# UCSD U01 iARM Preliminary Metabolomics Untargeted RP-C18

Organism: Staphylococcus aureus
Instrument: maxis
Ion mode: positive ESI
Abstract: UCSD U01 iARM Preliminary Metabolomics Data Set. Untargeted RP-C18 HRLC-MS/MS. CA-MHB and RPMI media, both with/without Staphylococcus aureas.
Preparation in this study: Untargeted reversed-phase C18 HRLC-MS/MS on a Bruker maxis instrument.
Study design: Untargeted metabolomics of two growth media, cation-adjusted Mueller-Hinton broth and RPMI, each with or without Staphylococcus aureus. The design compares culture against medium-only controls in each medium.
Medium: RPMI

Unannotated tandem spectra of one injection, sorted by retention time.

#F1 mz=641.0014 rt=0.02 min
{186.958, 62}
{230.936, 62}
{330.981, 67}
{332.901, 62}
{352.954, 69}
{358.839, 51}
{391.856, 59}
{406.997, 55}
{446.370, 53}
{505.049, 62}
{517.997, 100}
{544.841, 56}
{580.739, 59}
{601.849, 58}
{602.026, 81}
{625.366, 53}
{637.964, 79}
{638.991, 75}

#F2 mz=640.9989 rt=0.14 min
{230.031, 15}
{246.120, 16}
{275.962, 16}
{304.052, 19}
{309.095, 16}
{316.995, 14}
{342.887, 15}
{371.718, 14}
{374.852, 14}
{427.900, 21}
{457.969, 16}
{518.007, 17}
{523.914, 18}
{554.751, 14}
{582.019, 25}
{602.019, 100}
{603.029, 16}
{621.108, 17}

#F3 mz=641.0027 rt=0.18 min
{115.040, 47}
{161.024, 51}
{245.032, 44}
{288.984, 52}
{340.833, 48}
{373.983, 42}
{375.954, 48}
{419.870, 46}
{432.845, 43}
{466.350, 54}
{475.820, 43}
{479.095, 53}
{518.008, 47}
{521.991, 71}
{602.011, 100}
{602.492, 51}
{603.018, 55}
{637.966, 53}

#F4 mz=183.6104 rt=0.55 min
{78.045, 5}
{81.044, 10}
{83.060, 19}
{91.056, 8}
{93.046, 22}
{94.045, 9}
{95.050, 6}
{95.071, 5}
{97.077, 5}
{98.989, 5}
{110.072, 100}
{110.972, 5}
{111.054, 5}
{111.074, 7}
{116.077, 10}
{118.066, 5}
{146.067, 5}
{151.119, 5}

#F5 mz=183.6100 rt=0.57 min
{80.085, 8}
{81.046, 11}
{82.053, 11}
{83.063, 14}
{91.056, 28}
{93.047, 18}
{94.049, 8}
{95.049, 11}
{98.983, 8}
{100.125, 7}
{107.047, 10}
{110.072, 100}
{117.072, 9}
{118.055, 7}
{119.053, 15}
{120.081, 8}
{123.094, 7}
{128.108, 8}

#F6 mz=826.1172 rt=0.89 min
{146.061, 4}
{159.092, 2}
{188.070, 40}
{189.074, 8}
{203.053, 17}
{205.097, 22}
{206.099, 3}
{207.112, 2}
{540.008, 2}
{622.028, 100}
{623.031, 14}
{624.034, 4}
{644.009, 12}

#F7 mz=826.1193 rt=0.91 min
{159.092, 3}
{188.070, 53}
{189.074, 5}
{203.052, 9}
{205.097, 15}
{206.101, 3}
{540.007, 3}
{622.029, 100}
{623.032, 15}
{624.031, 3}
{644.013, 6}

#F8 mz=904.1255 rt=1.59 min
{138.908, 6}
{280.221, 6}
{283.104, 54}
{284.109, 21}
{301.120, 7}
{397.916, 6}
{480.934, 6}
{568.170, 6}
{568.701, 6}
{592.628, 7}
{614.605, 6}
{622.030, 7}
{644.009, 100}
{645.009, 33}
{694.997, 6}
{705.592, 6}
{711.078, 6}
{719.521, 7}

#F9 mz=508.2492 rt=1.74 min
{83.063, 11}
{86.099, 11}
{110.072, 100}
{111.077, 18}
{120.070, 14}
{181.107, 19}
{207.111, 16}
{209.104, 16}
{213.114, 17}
{227.114, 35}
{254.151, 23}
{314.022, 12}
{386.921, 11}
{391.206, 30}
{392.226, 13}
{419.200, 22}
{490.241, 19}
{508.246, 55}

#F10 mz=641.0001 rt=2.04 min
{103.006, 38}
{165.142, 35}
{237.033, 30}
{238.020, 30}
{253.088, 38}
{373.890, 34}
{391.976, 34}
{393.960, 41}
{413.269, 31}
{414.114, 40}
{436.035, 35}
{486.126, 30}
{568.180, 30}
{568.218, 38}
{587.147, 35}
{602.023, 100}
{603.025, 77}
{641.003, 32}

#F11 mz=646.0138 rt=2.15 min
{164.917, 7}
{171.077, 10}
{223.143, 9}
{251.015, 9}
{277.102, 8}
{286.937, 7}
{336.917, 12}
{339.139, 8}
{343.016, 9}
{353.175, 8}
{371.047, 9}
{413.099, 10}
{417.064, 9}
{419.117, 8}
{443.167, 8}
{503.442, 7}
{616.247, 8}
{644.012, 100}

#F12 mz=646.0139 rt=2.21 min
{162.995, 10}
{164.922, 9}
{218.858, 7}
{222.917, 7}
{263.139, 9}
{272.725, 8}
{277.132, 9}
{307.985, 8}
{338.115, 8}
{359.129, 9}
{365.866, 7}
{366.124, 8}
{378.015, 8}
{381.063, 8}
{406.159, 9}
{469.416, 8}
{515.154, 9}
{644.009, 100}

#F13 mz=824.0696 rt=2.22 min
{114.070, 11}
{134.015, 9}
{135.002, 9}
{188.961, 8}
{203.050, 100}
{211.099, 11}
{244.995, 9}
{380.074, 8}
{449.193, 10}
{482.793, 9}
{482.889, 13}
{483.011, 12}
{588.936, 10}
{644.009, 66}
{644.071, 16}
{645.002, 14}
{685.028, 10}
{725.592, 9}

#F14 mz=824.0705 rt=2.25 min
{201.108, 14}
{202.984, 9}
{203.054, 100}
{205.077, 8}
{221.951, 11}
{247.112, 9}
{265.118, 9}
{291.015, 8}
{294.881, 10}
{311.105, 8}
{420.514, 8}
{444.864, 10}
{582.187, 9}
{622.024, 19}
{624.894, 8}
{644.010, 44}
{645.014, 9}
{681.106, 8}

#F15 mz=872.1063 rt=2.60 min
{128.955, 5}
{132.986, 6}
{218.076, 6}
{249.151, 6}
{251.080, 41}
{252.085, 6}
{415.410, 6}
{424.908, 5}
{441.741, 5}
{445.732, 6}
{610.217, 6}
{637.610, 6}
{644.009, 100}
{645.017, 15}
{665.302, 6}
{674.078, 6}
{683.177, 7}
{740.025, 5}

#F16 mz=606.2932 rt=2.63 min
{66.898, 12}
{130.051, 13}
{147.079, 14}
{174.138, 12}
{212.152, 13}
{231.096, 11}
{241.053, 14}
{244.127, 100}
{245.137, 12}
{269.116, 11}
{272.088, 12}
{288.100, 11}
{299.161, 11}
{307.061, 11}
{361.668, 12}
{392.867, 13}
{407.486, 12}
{452.176, 13}

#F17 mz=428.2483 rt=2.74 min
{98.095, 27}
{111.079, 15}
{112.114, 25}
{133.060, 27}
{141.141, 38}
{141.162, 15}
{147.076, 45}
{155.119, 35}
{169.133, 57}
{170.140, 20}
{183.110, 18}
{183.148, 50}
{185.118, 15}
{197.128, 86}
{203.069, 16}
{215.137, 92}
{227.099, 21}
{244.129, 100}

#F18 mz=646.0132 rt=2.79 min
{160.991, 9}
{185.057, 8}
{187.143, 12}
{363.978, 10}
{381.229, 9}
{400.188, 8}
{419.980, 8}
{421.150, 9}
{431.163, 8}
{440.447, 9}
{447.900, 9}
{452.946, 9}
{469.153, 10}
{469.226, 9}
{470.985, 9}
{507.053, 10}
{540.978, 10}
{644.008, 100}

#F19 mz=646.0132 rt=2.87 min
{163.081, 11}
{181.092, 11}
{213.131, 12}
{247.184, 10}
{261.054, 15}
{270.056, 11}
{312.154, 10}
{340.147, 10}
{348.995, 10}
{372.078, 11}
{376.166, 10}
{425.162, 10}
{425.211, 11}
{426.869, 10}
{433.147, 10}
{534.947, 10}
{622.022, 12}
{644.012, 100}

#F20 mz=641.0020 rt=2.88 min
{120.086, 65}
{136.087, 48}
{141.060, 48}
{292.955, 40}
{336.064, 46}
{350.881, 40}
{371.009, 41}
{389.769, 45}
{398.960, 50}
{442.163, 40}
{459.029, 44}
{524.952, 44}
{530.753, 43}
{577.950, 46}
{582.017, 62}
{602.024, 100}
{617.971, 49}
{638.321, 40}

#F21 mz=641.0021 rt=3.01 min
{120.042, 50}
{156.076, 44}
{175.034, 54}
{176.066, 48}
{188.104, 48}
{236.975, 43}
{280.125, 46}
{330.873, 44}
{386.823, 42}
{411.037, 44}
{430.070, 43}
{436.006, 46}
{439.479, 57}
{485.531, 52}
{521.991, 42}
{602.026, 100}
{603.029, 46}
{620.761, 50}

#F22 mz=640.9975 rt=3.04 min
{164.925, 35}
{205.123, 32}
{237.122, 35}
{247.103, 33}
{248.978, 34}
{328.901, 38}
{329.002, 35}
{333.950, 39}
{348.955, 38}
{376.185, 32}
{404.018, 39}
{409.342, 32}
{428.843, 35}
{450.504, 41}
{539.993, 34}
{581.453, 35}
{602.021, 100}
{626.241, 32}

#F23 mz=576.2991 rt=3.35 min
{101.072, 27}
{110.070, 22}
{155.090, 26}
{183.147, 21}
{216.096, 20}
{217.118, 98}
{219.125, 17}
{226.116, 32}
{235.119, 43}
{245.129, 22}
{248.110, 18}
{259.132, 36}
{266.123, 52}
{314.169, 100}
{331.159, 39}
{363.176, 67}
{428.211, 27}
{500.235, 26}

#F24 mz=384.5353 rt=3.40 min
{101.071, 17}
{110.072, 100}
{127.087, 19}
{155.092, 56}
{166.060, 13}
{183.150, 16}
{199.107, 20}
{207.123, 22}
{208.110, 12}
{209.091, 11}
{217.120, 26}
{221.104, 11}
{235.119, 27}
{249.098, 22}
{259.137, 22}
{266.122, 62}
{345.165, 13}
{363.177, 34}

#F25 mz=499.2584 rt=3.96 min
{110.072, 45}
{155.091, 17}
{181.097, 23}
{191.081, 39}
{192.087, 14}
{209.091, 16}
{217.118, 100}
{218.121, 13}
{266.124, 18}
{314.169, 64}
{318.153, 17}
{346.149, 64}
{347.151, 17}
{363.176, 47}
{364.175, 17}
{446.214, 24}
{474.208, 93}
{475.210, 22}

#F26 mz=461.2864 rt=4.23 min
{86.098, 17}
{98.063, 13}
{110.071, 50}
{126.059, 14}
{157.097, 21}
{169.132, 32}
{178.133, 18}
{183.149, 18}
{197.127, 19}
{223.156, 54}
{229.153, 71}
{230.154, 15}
{251.148, 34}
{252.152, 15}
{263.138, 100}
{264.144, 17}
{360.191, 48}
{361.191, 14}

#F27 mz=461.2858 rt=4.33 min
{98.060, 7}
{110.071, 9}
{142.087, 6}
{169.134, 9}
{170.136, 7}
{183.147, 8}
{197.126, 16}
{211.142, 9}
{215.141, 10}
{221.128, 8}
{229.153, 14}
{251.141, 6}
{263.137, 100}
{263.175, 7}
{264.141, 14}
{348.190, 14}
{360.190, 40}
{361.197, 8}

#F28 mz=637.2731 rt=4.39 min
{130.052, 6}
{183.147, 8}
{200.139, 6}
{213.087, 6}
{217.121, 19}
{218.120, 7}
{219.080, 11}
{229.154, 100}
{230.157, 19}
{261.087, 9}
{314.169, 50}
{315.171, 15}
{321.127, 7}
{326.206, 15}
{337.104, 8}
{413.241, 8}
{576.239, 23}
{577.241, 12}

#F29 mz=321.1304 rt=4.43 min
{107.064, 7}
{108.056, 7}
{116.071, 11}
{122.065, 6}
{129.027, 7}
{156.078, 13}
{178.134, 11}
{180.067, 8}
{180.115, 11}
{187.059, 7}
{192.073, 7}
{194.818, 8}
{206.008, 9}
{236.076, 6}
{237.098, 7}
{240.104, 8}
{278.096, 7}
{321.129, 100}

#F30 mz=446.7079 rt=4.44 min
{120.082, 23}
{128.072, 23}
{130.087, 19}
{147.114, 26}
{167.081, 94}
{189.123, 22}
{217.133, 100}
{218.137, 27}
{225.123, 29}
{237.129, 21}
{244.165, 31}
{245.124, 16}
{255.132, 34}
{268.165, 31}
{310.173, 19}
{322.176, 51}
{352.184, 25}
{370.195, 26}

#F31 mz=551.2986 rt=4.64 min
{86.098, 6}
{141.102, 11}
{155.118, 16}
{183.113, 12}
{183.149, 5}
{195.112, 8}
{200.139, 56}
{201.131, 6}
{211.145, 5}
{215.140, 14}
{228.134, 15}
{229.154, 100}
{230.158, 6}
{326.206, 89}
{327.208, 10}
{389.206, 7}
{437.734, 8}
{438.235, 6}

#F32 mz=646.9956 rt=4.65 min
{110.071, 31}
{115.085, 23}
{120.082, 48}
{195.113, 28}
{215.138, 32}
{226.120, 48}
{230.113, 100}
{244.129, 44}
{266.125, 29}
{272.162, 28}
{305.130, 24}
{331.160, 50}
{341.182, 67}
{363.179, 26}
{419.714, 30}
{428.213, 54}
{468.244, 23}
{536.244, 24}

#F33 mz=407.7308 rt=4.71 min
{114.092, 63}
{128.108, 15}
{130.050, 40}
{147.077, 54}
{169.133, 50}
{185.165, 27}
{198.113, 17}
{212.128, 34}
{213.160, 15}
{216.122, 46}
{227.103, 29}
{227.175, 79}
{234.132, 34}
{244.129, 100}
{245.131, 16}
{255.169, 63}
{311.195, 24}
{339.191, 13}

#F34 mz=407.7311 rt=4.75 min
{114.092, 56}
{130.050, 41}
{147.077, 52}
{169.133, 54}
{185.166, 25}
{197.130, 20}
{212.129, 35}
{213.159, 22}
{216.122, 46}
{218.098, 14}
{227.102, 28}
{227.175, 77}
{234.132, 31}
{244.129, 100}
{255.170, 46}
{263.174, 18}
{311.195, 27}
{352.219, 13}

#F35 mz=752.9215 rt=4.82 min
{173.129, 7}
{215.139, 100}
{216.142, 11}
{226.118, 26}
{230.112, 10}
{312.166, 7}
{316.185, 11}
{340.160, 39}
{341.162, 9}
{391.231, 7}
{425.250, 11}
{453.244, 26}
{454.249, 9}
{537.302, 12}
{540.277, 9}
{635.350, 8}
{638.349, 17}
{653.361, 23}

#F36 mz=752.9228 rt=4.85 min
{215.139, 100}
{216.142, 12}
{226.118, 27}
{230.112, 8}
{308.195, 7}
{316.185, 11}
{340.160, 41}
{341.161, 11}
{425.248, 13}
{453.243, 32}
{454.246, 10}
{537.301, 9}
{540.275, 8}
{635.349, 11}
{636.340, 9}
{638.349, 20}
{653.359, 21}
{654.362, 8}

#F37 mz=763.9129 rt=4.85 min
{115.088, 7}
{173.129, 38}
{198.123, 8}
{199.107, 7}
{215.139, 100}
{216.142, 15}
{226.117, 39}
{244.127, 9}
{316.185, 12}
{340.160, 39}
{341.165, 9}
{425.250, 16}
{453.244, 19}
{454.248, 7}
{556.783, 8}
{653.359, 16}
{663.854, 25}
{664.353, 23}

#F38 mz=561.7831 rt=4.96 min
{120.080, 10}
{136.076, 100}
{137.080, 8}
{155.081, 11}
{183.150, 15}
{217.133, 70}
{218.135, 9}
{230.112, 46}
{235.143, 42}
{245.128, 16}
{263.139, 16}
{264.141, 10}
{337.223, 15}
{360.189, 8}
{365.216, 10}
{430.714, 9}
{502.258, 10}
{527.291, 11}

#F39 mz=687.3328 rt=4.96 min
{120.079, 12}
{155.082, 9}
{167.083, 10}
{168.086, 8}
{171.076, 10}
{183.150, 12}
{195.076, 7}
{212.102, 17}
{213.123, 17}
{217.082, 28}
{229.154, 100}
{230.156, 15}
{244.130, 10}
{288.114, 9}
{309.145, 10}
{326.202, 13}
{440.249, 7}
{534.217, 18}

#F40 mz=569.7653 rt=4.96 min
{136.077, 32}
{169.132, 17}
{183.147, 19}
{215.137, 19}
{226.117, 37}
{229.153, 42}
{230.113, 33}
{230.157, 17}
{235.144, 16}
{394.194, 23}
{441.213, 74}
{441.718, 35}
{442.217, 18}
{473.273, 17}
{525.258, 100}
{525.761, 59}
{561.249, 26}
{569.763, 16}

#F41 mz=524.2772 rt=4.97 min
{110.072, 22}
{116.071, 29}
{120.082, 62}
{126.054, 29}
{169.133, 48}
{171.149, 100}
{185.166, 22}
{197.129, 47}
{199.144, 29}
{217.133, 45}
{237.193, 22}
{245.119, 57}
{376.681, 38}
{425.207, 40}
{425.710, 37}
{455.259, 21}
{480.253, 35}
{508.243, 25}

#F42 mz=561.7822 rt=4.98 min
{120.078, 15}
{136.076, 100}
{137.079, 14}
{155.081, 18}
{211.145, 10}
{213.083, 13}
{217.133, 41}
{218.137, 9}
{230.115, 40}
{235.143, 44}
{236.147, 11}
{245.127, 11}
{263.138, 33}
{264.140, 13}
{337.224, 20}
{360.192, 16}
{361.192, 12}
{430.713, 9}

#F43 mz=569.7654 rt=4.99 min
{136.075, 60}
{181.132, 42}
{183.152, 41}
{197.164, 40}
{198.123, 45}
{211.145, 48}
{226.118, 100}
{229.155, 93}
{230.115, 80}
{263.138, 65}
{326.207, 53}
{366.170, 39}
{394.191, 60}
{441.214, 66}
{441.716, 84}
{468.244, 42}
{525.260, 71}
{525.762, 73}

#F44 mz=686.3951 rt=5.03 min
{116.072, 25}
{169.133, 100}
{197.127, 79}
{213.123, 40}
{215.138, 17}
{216.122, 20}
{227.173, 32}
{234.132, 16}
{244.128, 17}
{255.170, 29}
{310.212, 17}
{311.196, 28}
{312.192, 69}
{341.180, 17}
{352.218, 31}
{436.249, 18}
{437.242, 20}
{451.289, 19}

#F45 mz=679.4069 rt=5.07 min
{183.148, 16}
{211.141, 14}
{213.123, 100}
{214.128, 11}
{226.115, 14}
{229.154, 24}
{230.110, 14}
{240.131, 13}
{244.133, 19}
{245.128, 13}
{269.165, 12}
{312.195, 14}
{326.206, 46}
{331.158, 20}
{353.218, 16}
{425.258, 11}
{620.337, 14}
{650.387, 11}

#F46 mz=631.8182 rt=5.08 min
{133.062, 9}
{155.082, 14}
{183.148, 18}
{213.086, 16}
{217.133, 15}
{229.154, 7}
{230.113, 100}
{231.115, 13}
{240.169, 7}
{245.129, 11}
{252.134, 11}
{277.153, 9}
{305.149, 7}
{337.221, 23}
{361.174, 14}
{365.217, 13}
{399.202, 16}
{609.336, 8}

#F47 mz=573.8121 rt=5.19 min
{120.081, 24}
{126.054, 12}
{171.149, 100}
{199.107, 14}
{199.143, 33}
{217.133, 29}
{227.101, 23}
{245.126, 18}
{342.179, 15}
{344.182, 19}
{425.208, 12}
{426.215, 35}
{426.716, 13}
{455.263, 20}
{456.264, 12}
{474.743, 55}
{475.244, 31}
{475.746, 12}

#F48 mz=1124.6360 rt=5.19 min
{342.179, 13}
{344.180, 14}
{454.227, 6}
{455.263, 15}
{472.238, 12}
{472.289, 7}
{555.328, 6}
{583.322, 45}
{584.326, 16}
{653.401, 11}
{781.459, 52}
{782.461, 24}
{783.467, 6}
{827.425, 7}
{926.497, 100}
{927.500, 45}
{928.502, 13}
{1124.634, 61}

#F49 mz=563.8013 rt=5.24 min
{133.060, 13}
{155.081, 32}
{162.092, 49}
{171.148, 13}
{183.149, 36}
{213.087, 21}
{217.133, 39}
{230.113, 100}
{245.127, 35}
{252.133, 17}
{261.159, 70}
{262.163, 16}
{289.154, 35}
{290.155, 15}
{337.222, 32}
{342.182, 17}
{365.216, 18}
{399.201, 15}

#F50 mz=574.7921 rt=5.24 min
{98.097, 15}
{162.091, 100}
{163.095, 12}
{183.150, 11}
{190.123, 9}
{197.091, 17}
{213.087, 10}
{215.137, 11}
{217.133, 25}
{229.153, 36}
{230.113, 51}
{245.128, 11}
{252.135, 8}
{261.159, 75}
{262.161, 19}
{289.154, 20}
{337.222, 8}
{365.215, 12}

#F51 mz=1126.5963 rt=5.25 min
{230.114, 16}
{289.154, 22}
{337.222, 23}
{365.216, 48}
{386.206, 16}
{583.323, 20}
{594.324, 100}
{595.327, 38}
{609.335, 18}
{781.461, 28}
{782.458, 16}
{838.444, 24}
{897.483, 16}
{898.484, 18}
{926.500, 46}
{927.499, 22}
{1124.636, 24}
{1126.594, 27}

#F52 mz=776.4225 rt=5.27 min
{169.133, 13}
{197.128, 18}
{230.114, 26}
{245.113, 100}
{246.118, 15}
{296.198, 20}
{298.168, 10}
{331.159, 17}
{355.157, 11}
{427.266, 12}
{455.265, 13}
{527.279, 10}
{583.319, 29}
{626.348, 11}
{707.410, 12}
{708.410, 9}
{725.412, 16}
{726.419, 10}

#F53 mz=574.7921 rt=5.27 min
{98.098, 43}
{120.082, 20}
{155.082, 26}
{162.092, 65}
{171.152, 33}
{183.147, 35}
{197.128, 24}
{211.143, 25}
{213.083, 23}
{215.139, 62}
{217.130, 50}
{230.114, 36}
{235.146, 20}
{261.158, 100}
{337.219, 21}
{426.230, 24}
{474.742, 27}
{475.252, 23}

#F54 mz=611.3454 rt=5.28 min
{120.082, 17}
{148.061, 8}
{169.133, 25}
{195.113, 9}
{197.129, 48}
{217.133, 12}
{245.112, 100}
{246.115, 12}
{294.181, 8}
{296.196, 32}
{342.179, 25}
{355.158, 10}
{395.262, 13}
{427.268, 11}
{455.263, 16}
{492.316, 9}
{583.320, 18}
{584.325, 8}

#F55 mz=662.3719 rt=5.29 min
{120.081, 14}
{169.131, 9}
{171.115, 10}
{181.100, 12}
{195.113, 9}
{197.128, 13}
{209.092, 10}
{229.156, 10}
{245.113, 100}
{246.117, 11}
{296.197, 20}
{298.175, 20}
{342.179, 13}
{397.243, 19}
{427.266, 10}
{455.262, 14}
{496.312, 21}
{583.321, 32}

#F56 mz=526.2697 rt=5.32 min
{114.092, 17}
{127.087, 19}
{136.075, 16}
{155.081, 24}
{183.147, 21}
{217.133, 54}
{218.138, 12}
{229.155, 100}
{230.156, 15}
{234.133, 10}
{235.141, 12}
{245.127, 36}
{277.154, 28}
{286.176, 18}
{305.148, 21}
{361.171, 21}
{383.228, 21}
{399.202, 31}

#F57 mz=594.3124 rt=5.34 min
{120.082, 6}
{171.043, 20}
{172.048, 3}
{181.064, 6}
{199.075, 100}
{200.079, 14}
{217.132, 3}
{245.113, 27}
{246.116, 4}
{342.179, 9}
{343.183, 3}
{389.154, 2}
{427.270, 3}
{455.265, 7}
{456.266, 3}
{472.294, 2}
{583.322, 6}
{584.326, 2}

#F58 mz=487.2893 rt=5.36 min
{132.080, 40}
{155.080, 20}
{183.149, 22}
{188.144, 100}
{189.100, 21}
{197.129, 26}
{197.163, 27}
{211.143, 27}
{215.137, 95}
{226.120, 52}
{229.133, 33}
{229.151, 32}
{245.164, 80}
{246.165, 22}
{272.155, 20}
{273.155, 28}
{374.207, 55}
{375.212, 18}

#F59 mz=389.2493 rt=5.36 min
{120.078, 9}
{130.067, 11}
{138.126, 14}
{174.123, 8}
{184.074, 9}
{193.071, 6}
{197.125, 7}
{216.128, 7}
{223.145, 8}
{230.115, 7}
{238.118, 7}
{266.111, 9}
{300.085, 10}
{319.199, 7}
{338.671, 7}
{342.178, 7}
{387.237, 12}
{389.249, 100}

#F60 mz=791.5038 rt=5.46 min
{147.077, 14}
{183.149, 10}
{211.143, 11}
{211.180, 31}
{239.176, 42}
{240.178, 10}
{244.129, 100}
{245.130, 20}
{323.187, 10}
{352.260, 34}
{353.262, 16}
{428.198, 10}
{440.250, 43}
{441.248, 9}
{449.315, 15}
{450.309, 10}
{548.376, 23}
{549.377, 9}

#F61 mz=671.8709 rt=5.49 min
{126.057, 26}
{169.134, 100}
{197.127, 94}
{199.106, 30}
{213.088, 25}
{217.135, 23}
{227.099, 24}
{229.158, 37}
{244.129, 20}
{263.137, 33}
{296.193, 63}
{297.196, 40}
{344.180, 37}
{379.249, 22}
{393.247, 23}
{395.264, 32}
{473.271, 25}
{583.321, 20}

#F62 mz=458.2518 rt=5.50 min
{98.097, 16}
{120.081, 13}
{127.086, 23}
{155.082, 16}
{162.091, 98}
{163.096, 18}
{190.121, 11}
{217.133, 48}
{218.136, 14}
{229.154, 55}
{245.127, 34}
{261.159, 100}
{262.161, 16}
{286.176, 15}
{289.153, 42}
{290.157, 11}
{383.229, 11}
{399.198, 10}

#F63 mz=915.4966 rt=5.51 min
{155.081, 4}
{217.133, 9}
{229.154, 31}
{245.128, 11}
{261.160, 20}
{286.175, 12}
{289.154, 44}
{290.157, 7}
{337.223, 5}
{383.227, 100}
{384.230, 21}
{385.233, 4}
{386.207, 14}
{399.201, 8}
{533.274, 11}
{627.348, 30}
{628.350, 11}
{915.494, 12}

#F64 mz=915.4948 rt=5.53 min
{162.090, 13}
{217.131, 15}
{229.155, 27}
{245.128, 13}
{261.159, 18}
{286.176, 12}
{289.155, 44}
{290.159, 15}
{342.178, 11}
{383.228, 100}
{384.231, 17}
{386.208, 13}
{399.203, 12}
{533.278, 21}
{534.277, 9}
{627.347, 36}
{628.355, 22}
{915.498, 10}

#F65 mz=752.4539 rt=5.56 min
{154.159, 10}
{170.115, 5}
{230.113, 41}
{263.137, 10}
{283.200, 29}
{284.201, 13}
{311.196, 100}
{312.200, 15}
{329.180, 7}
{360.190, 16}
{361.195, 6}
{424.280, 81}
{425.283, 28}
{426.284, 5}
{495.346, 11}
{523.345, 40}
{524.351, 13}
{525.347, 6}

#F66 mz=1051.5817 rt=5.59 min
{225.160, 18}
{245.113, 16}
{322.209, 11}
{342.180, 16}
{373.172, 9}
{455.263, 28}
{456.268, 8}
{555.325, 10}
{583.323, 81}
{584.324, 36}
{585.327, 11}
{679.416, 8}
{807.475, 25}
{808.480, 16}
{827.428, 100}
{828.432, 39}
{829.433, 11}
{1051.580, 33}

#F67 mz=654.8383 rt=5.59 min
{114.092, 58}
{171.149, 31}
{198.112, 32}
{213.159, 100}
{216.123, 35}
{217.132, 42}
{227.102, 32}
{234.133, 45}
{241.155, 37}
{245.125, 28}
{297.179, 18}
{342.179, 23}
{344.180, 42}
{426.214, 36}
{455.263, 22}
{474.742, 88}
{475.242, 59}
{583.321, 20}

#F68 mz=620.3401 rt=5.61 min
{211.179, 9}
{230.113, 19}
{289.944, 10}
{311.945, 7}
{331.951, 18}
{351.959, 8}
{353.955, 7}
{393.969, 24}
{413.976, 22}
{415.972, 16}
{455.988, 24}
{457.980, 8}
{475.994, 30}
{477.988, 46}
{478.989, 7}
{540.005, 100}
{541.007, 10}
{558.016, 40}

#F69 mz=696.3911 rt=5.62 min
{120.079, 22}
{138.127, 59}
{200.138, 79}
{217.132, 33}
{229.152, 37}
{230.112, 22}
{245.111, 100}
{249.120, 23}
{263.144, 21}
{285.196, 48}
{313.187, 38}
{342.181, 29}
{360.186, 45}
{361.188, 23}
{472.291, 22}
{583.323, 24}
{584.320, 27}
{638.341, 29}

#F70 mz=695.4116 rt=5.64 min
{138.129, 87}
{139.131, 13}
{155.081, 10}
{166.122, 6}
{188.144, 13}
{200.138, 8}
{229.154, 28}
{230.158, 10}
{245.113, 12}
{285.195, 100}
{286.197, 19}
{313.190, 36}
{314.191, 11}
{383.225, 35}
{384.233, 7}
{583.326, 8}
{598.357, 13}
{695.410, 98}

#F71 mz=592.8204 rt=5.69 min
{133.060, 14}
{155.083, 14}
{183.151, 28}
{188.112, 17}
{213.089, 17}
{217.134, 34}
{230.112, 100}
{231.119, 18}
{245.108, 19}
{245.131, 17}
{287.176, 57}
{288.174, 14}
{315.169, 54}
{316.174, 15}
{337.220, 28}
{365.221, 18}
{400.203, 15}
{559.289, 19}

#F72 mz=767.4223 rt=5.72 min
{169.132, 71}
{195.112, 19}
{199.108, 28}
{227.102, 34}
{247.127, 19}
{310.139, 25}
{342.182, 31}
{344.179, 65}
{345.183, 22}
{381.212, 41}
{409.205, 100}
{410.210, 36}
{455.263, 24}
{480.278, 32}
{508.276, 69}
{509.276, 22}
{583.321, 60}
{607.342, 21}

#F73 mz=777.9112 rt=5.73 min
{101.072, 35}
{169.132, 78}
{197.130, 33}
{198.129, 28}
{211.145, 37}
{227.101, 49}
{229.115, 24}
{266.111, 37}
{296.189, 26}
{310.136, 38}
{344.180, 41}
{381.210, 63}
{409.209, 82}
{410.214, 62}
{472.294, 27}
{508.278, 100}
{509.277, 29}
{583.323, 38}

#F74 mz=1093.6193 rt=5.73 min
{227.102, 22}
{228.133, 12}
{229.114, 10}
{344.178, 100}
{345.184, 26}
{346.187, 13}
{454.220, 10}
{455.253, 11}
{456.266, 13}
{472.238, 10}
{486.257, 10}
{583.323, 19}
{584.324, 12}
{926.494, 43}
{927.502, 15}
{928.511, 11}
{1032.617, 13}
{1033.615, 10}
